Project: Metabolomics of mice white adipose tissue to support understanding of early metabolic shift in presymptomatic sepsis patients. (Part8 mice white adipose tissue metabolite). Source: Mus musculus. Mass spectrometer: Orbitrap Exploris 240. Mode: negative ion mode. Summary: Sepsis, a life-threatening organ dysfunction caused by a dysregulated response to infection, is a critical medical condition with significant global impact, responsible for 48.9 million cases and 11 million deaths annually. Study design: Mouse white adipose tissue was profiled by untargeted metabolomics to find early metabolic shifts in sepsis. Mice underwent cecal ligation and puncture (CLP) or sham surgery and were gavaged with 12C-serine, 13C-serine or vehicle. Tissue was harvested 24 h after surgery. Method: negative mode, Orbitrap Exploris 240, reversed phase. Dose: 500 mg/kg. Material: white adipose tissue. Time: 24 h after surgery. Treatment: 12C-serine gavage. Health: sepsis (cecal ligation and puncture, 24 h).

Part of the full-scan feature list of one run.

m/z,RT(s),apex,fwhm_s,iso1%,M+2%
102.934,612,7.7e4,4,-,-
619.767,612,4.9e4,34,-,-
616.768,612,3.9e4,14,-,-
166.994,613,3.9e4,28,-,-
348.839,613,3.5e4,9,-,-
228.897,613,3.4e4,5,-,-
236.920,613,3.3e4,20,-,-
582.881,613,3.2e4,12,-,-
544.818,613,4.6e4,35,-,-
394.817,613,4.4e4,76,-,-
611.717,613,3.2e4,20,-,-
186.114,613,3.1e4,4,-,-
261.881,613,3.0e4,5,-,-
219.951,614,9.1e4,10,-,-
218.952,614,3.2e4,25,-,-
744.784,614,3.0e4,9,-,-
181.908,614,2.8e4,11,-,-
477.778,614,3.8e4,37,-,-
522.777,614,3.2e4,4,-,-
748.724,615,3.7e4,15,-,-
302.874,615,3.7e4,3,-,-
327.906,615,3.4e4,16,-,-
290.890,615,3.0e4,5,-,-
602.765,615,2.9e4,14,-,-
678.797,615,2.7e4,5,-,-
124.891,616,3.6e4,7,-,-
132.923,616,3.5e4,7,-,-
405.849,616,2.6e4,7,-,-
264.889,616,2.6e4,5,-,-
535.807,616,4.6e4,7,-,-
204.897,616,4.4e4,8,-,-
251.915,616,3.5e4,5,-,-
539.825,616,3.5e4,18,-,-
451.808,616,3.2e4,9,-,-
330.899,616,2.7e4,13,-,-
102.934,617,8.7e4,4,-,-
299.825,617,3.2e4,7,-,-
299.259,617,3.1e4,6,-,-
289.895,618,4.7e4,149,-,-
117.000,618,3.1e4,7,-,-
444.182,618,3.1e4,4,-,-
526.810,618,2.7e4,5,-,-
557.871,618,2.7e4,5,-,-
158.893,618,3.4e4,7,-,-
669.750,619,5.1e4,142,-,-
214.880,619,3.5e4,14,-,-
187.873,619,3.4e4,7,-,-
157.863,619,3.1e4,17,-,-
679.705,619,3.1e4,14,-,-
667.704,619,3.0e4,11,-,-
260.902,619,2.7e4,5,-,-
209.919,620,5.2e4,16,-,-
530.792,620,3.6e4,6,-,-
507.876,620,3.6e4,7,-,-
417.849,620,3.4e4,28,-,-
608.736,620,3.2e4,7,-,-
766.695,620,3.1e4,5,-,-
100.953,620,2.9e4,12,-,-
102.934,620,8.7e4,10,-,-
325.907,620,4.0e4,84,-,-
414.851,620,4.0e4,16,-,-
89.941,620,3.1e4,4,-,-
446.832,620,2.6e4,5,-,-
576.863,621,4.9e4,26,-,-
362.941,621,4.8e4,32,-,-
127.942,621,4.8e4,41,-,-
241.914,621,4.6e4,9,-,-
544.819,622,4.7e4,114,-,-
314.848,622,3.9e4,15,-,-
202.929,622,2.9e4,7,-,-
294.880,622,5.4e4,68,-,-
464.164,622,3.6e4,13,-,-
173.876,622,3.3e4,3,-,-
330.827,622,3.1e4,16,-,-
806.755,622,2.7e4,4,-,-
223.901,623,1.1e5,15,-,-
292.883,623,3.1e4,11,-,-
131.944,623,2.9e4,25,-,-
557.814,624,3.2e4,9,-,-
187.097,624,2.6e4,9,-,-
538.801,624,3.3e4,26,-,-
141.936,624,3.0e4,9,-,-
219.951,625,9.9e4,6,-,-
257.920,625,5.5e4,43,-,-
355.850,625,3.3e4,8,-,-
186.113,625,2.7e4,6,-,-
191.932,626,5.3e4,38,-,-
673.742,626,3.4e4,28,-,-
132.923,626,3.3e4,10,-,-
365.885,626,3.3e4,17,-,-
306.859,626,3.2e4,8,-,-
519.778,626,4.0e4,14,-,-
338.874,626,3.6e4,6,-,-
454.135,626,3.3e4,6,-,-
616.768,627,4.0e4,9,-,-
517.779,627,3.6e4,16,-,-
452.923,627,3.6e4,26,-,-
679.705,627,3.0e4,3,-,-
349.903,628,5.2e4,17,-,-
223.951,628,4.0e4,36,-,-
191.946,628,3.8e4,15,-,-
434.153,628,3.5e4,11,-,-
218.952,628,3.3e4,14,-,-
816.709,628,3.1e4,7,-,-
158.893,628,3.1e4,13,-,-
321.889,628,3.3e4,5,-,-
418.846,628,3.1e4,11,-,-
204.018,629,5.9e4,167,-,-
156.895,629,4.7e4,172,-,-
330.827,629,3.7e4,8,-,-
535.807,629,2.7e4,9,-,-
223.901,630,1.2e5,6,-,-
672.780,630,4.3e4,149,-,-
257.905,630,2.7e4,9,-,-
455.787,630,2.7e4,13,-,-
102.934,630,9.0e4,5,-,-
363.883,630,3.5e4,9,-,-
347.841,630,3.3e4,28,-,-
192.890,630,3.2e4,4,-,-
367.877,630,3.1e4,7,-,-
312.837,631,4.2e4,4,-,-
83.931,631,4.1e4,10,-,-
130.984,631,3.8e4,16,-,-
271.874,631,3.7e4,18,-,-
284.878,631,3.6e4,15,-,-
186.888,631,3.5e4,4,-,-
246.908,631,3.0e4,6,-,-
327.906,632,3.7e4,10,-,-
468.817,632,3.7e4,11,-,-
608.736,632,3.6e4,11,-,-
293.179,632,2.8e4,3,-,-
270.971,632,4.2e4,24,-,-
173.876,632,3.4e4,13,-,-
164.895,632,3.0e4,5,-,-
372.901,633,3.6e4,11,-,-
117.000,633,3.5e4,6,-,-
290.890,633,3.4e4,9,-,-
673.743,633,3.4e4,13,-,-
219.950,634,1.0e5,9,-,-
538.826,634,4.0e4,30,-,-
174.952,634,3.1e4,17,-,-
532.788,634,3.0e4,5,-,-
407.879,634,3.0e4,16,-,-
344.864,634,2.8e4,11,-,-
134.988,634,2.7e4,5,-,-
158.939,634,4.7e4,87,-,-
355.849,634,3.2e4,4,-,-
678.797,635,3.2e4,7,-,-
380.922,636,4.5e4,24,-,-
348.839,636,3.6e4,42,-,-
171.947,636,2.6e4,7,-,-
223.901,636,1.2e5,3,-,-
102.934,636,8.1e4,7,-,-
175.962,636,6.0e4,64,-,-
174.926,636,5.2e4,113,-,-
131.944,636,4.4e4,6,-,-
285.853,636,3.8e4,6,-,-
260.902,636,3.2e4,7,-,-
483.792,637,4.2e4,7,-,-
293.179,637,4.1e4,7,-,-
256.921,637,3.4e4,20,-,-
202.929,637,3.1e4,5,-,-
778.711,637,2.9e4,16,-,-
227.887,637,2.8e4,7,-,-
132.923,638,3.9e4,7,-,-
324.908,638,3.4e4,32,-,-
159.887,638,3.4e4,43,-,-
274.960,638,4.4e4,15,-,-
302.874,638,4.2e4,17,-,-
204.897,638,4.1e4,26,-,-
428.100,638,3.8e4,6,-,-
190.924,638,3.3e4,9,-,-
244.884,638,3.0e4,6,-,-
220.945,638,2.9e4,5,-,-
488.808,638,2.7e4,12,-,-
147.939,639,3.8e4,9,-,-
162.934,639,3.3e4,7,-,-
437.814,639,3.2e4,14,-,-
223.901,639,1.1e5,10,-,-
426.104,639,9.0e4,5,-,-
102.934,639,7.7e4,7,-,-
517.779,639,3.4e4,29,-,-
314.848,639,3.3e4,10,-,-
398.887,639,3.1e4,18,-,-
436.132,640,7.8e4,8,-,-
330.899,640,3.5e4,7,-,-
582.881,640,3.4e4,18,-,-
410.812,641,4.6e4,197,-,-
284.878,641,3.4e4,7,-,-
100.953,641,3.4e4,55,-,-
271.874,641,2.8e4,8,-,-
553.876,641,2.8e4,9,-,-
312.837,641,2.7e4,5,-,-
309.857,641,4.4e4,98,-,-
319.890,641,3.6e4,10,-,-
384.874,641,3.5e4,13,-,-
722.791,641,3.0e4,3,-,-
557.814,641,2.9e4,10,-,-
539.825,642,3.5e4,25,-,-
146.884,642,3.4e4,6,-,-
